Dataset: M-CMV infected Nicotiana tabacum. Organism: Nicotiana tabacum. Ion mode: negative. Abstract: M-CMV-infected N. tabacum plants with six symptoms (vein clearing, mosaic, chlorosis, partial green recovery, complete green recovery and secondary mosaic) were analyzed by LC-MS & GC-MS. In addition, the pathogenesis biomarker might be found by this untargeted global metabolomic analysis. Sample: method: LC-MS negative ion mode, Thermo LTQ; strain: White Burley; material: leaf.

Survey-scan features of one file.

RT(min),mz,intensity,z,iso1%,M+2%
4.75,349.1,9.3e2,-,-,-
4.75,366.7,9.1e2,-,-,-
4.75,653.4,7.2e2,-,-,-
4.75,843.1,7.0e2,-,-,-
4.76,270.2,3.2e3,-,-,-
4.76,586.4,2.9e3,-,-,-
4.76,651.7,1.0e3,-,-,-
4.76,473.2,9.9e2,-,-,-
4.76,335.4,8.9e2,-,-,-
4.76,621.7,8.8e2,-,-,-
4.76,455.3,8.4e2,-,-,-
4.76,491.1,7.9e2,-,-,-
4.76,565.1,7.5e2,-,-,-
4.76,901.6,7.2e2,-,-,-
4.77,329.2,3.4e3,1,23,-
4.77,356.3,1.4e3,-,-,-
4.77,392.8,1.3e3,-,-,-
4.77,609.5,1.2e3,-,-,-
4.77,819.3,1.1e3,1,73,-
4.77,659.3,1.0e3,1,46,-
4.77,461.1,9.8e2,-,-,-
4.77,619.6,9.3e2,-,-,-
4.77,604.0,9.1e2,-,-,-
4.77,651.1,7.3e2,-,-,-
4.77,584.3,7.1e2,-,-,-
4.77,630.4,6.8e2,-,-,-
4.77,611.1,6.7e2,-,-,-
4.77,480.1,6.7e2,-,-,-
4.78,357.2,1.9e3,-,-,-
4.78,609.0,1.5e3,-,-,-
4.78,674.8,1.1e3,-,-,-
4.78,610.4,9.9e2,-,-,-
4.78,301.2,9.7e2,-,-,-
4.78,210.1,9.7e2,-,-,-
4.78,484.6,8.8e2,-,-,-
4.78,693.3,8.5e2,-,-,-
4.78,396.5,8.4e2,-,-,-
4.78,519.0,7.3e2,-,-,-
4.78,291.2,7.1e2,-,-,-
4.78,677.5,6.9e2,-,-,-
4.78,328.4,2.5e3,-,-,-
4.78,343.3,1.6e3,-,-,-
4.78,402.8,8.2e2,-,-,-
4.78,648.5,7.3e2,-,-,-
4.78,761.1,7.2e2,-,-,-
4.79,327.3,5.0e3,-,-,-
4.79,709.5,1.6e3,-,-,-
4.79,289.1,1.5e3,-,-,-
4.79,374.0,9.9e2,-,-,-
4.79,763.3,7.3e2,-,-,-
4.79,697.0,6.8e2,1,69,-
4.80,707.5,1.6e3,-,-,-
4.80,812.8,9.3e2,-,-,-
4.80,815.3,8.2e2,-,-,-
4.80,604.7,8.2e2,-,-,-
4.80,649.9,8.1e2,-,-,-
4.80,342.5,7.4e2,-,-,-
4.80,731.2,7.3e2,-,-,-
4.80,545.1,6.8e2,-,-,-
4.81,673.1,3.3e3,1,40,-
4.81,423.3,1.9e3,-,-,-
4.81,483.2,1.8e3,-,-,-
4.81,561.3,1.5e3,-,-,-
4.81,548.8,1.3e3,-,-,-
4.81,562.4,8.9e2,-,-,-
4.81,632.4,7.4e2,-,-,-
4.82,263.2,1.6e3,-,-,-
4.82,347.2,8.6e2,-,-,-
4.83,575.3,4.2e3,1,26,-
4.83,508.2,1.6e3,1,48,-
4.83,479.2,1.1e3,-,-,-
4.83,469.2,1.1e3,-,-,-
4.83,791.2,9.1e2,-,-,-
4.83,552.7,7.8e2,-,-,-
4.83,559.0,7.5e2,-,-,-
4.83,805.4,6.9e2,-,-,-
4.84,343.2,2.1e3,-,-,-
4.84,510.2,1.2e3,-,-,-
4.84,387.1,9.2e2,-,-,-
4.84,320.4,8.8e2,-,-,-
4.84,457.4,8.5e2,-,-,-
4.84,525.3,7.8e2,-,-,-
4.84,440.1,7.8e2,-,-,-
4.85,348.6,9.6e2,-,-,-
4.85,618.5,8.1e2,-,-,-
4.85,652.4,6.7e2,-,-,-
4.86,887.9,2.9e3,-,-,-
4.86,617.3,9.2e2,-,-,-
4.86,392.4,8.9e2,-,-,-
4.86,927.0,7.9e2,-,-,-
4.86,491.3,7.8e2,-,-,-
4.86,645.5,2.0e3,1,57,-
4.86,299.3,1.9e3,-,-,-
4.86,282.6,1.6e3,-,-,-
4.86,499.5,1.3e3,-,-,-
4.86,707.1,1.2e3,-,-,-
4.86,207.1,1.0e3,-,-,-
4.86,517.3,9.1e2,-,-,-
4.86,419.1,8.7e2,-,-,-
4.86,473.4,8.1e2,-,-,-
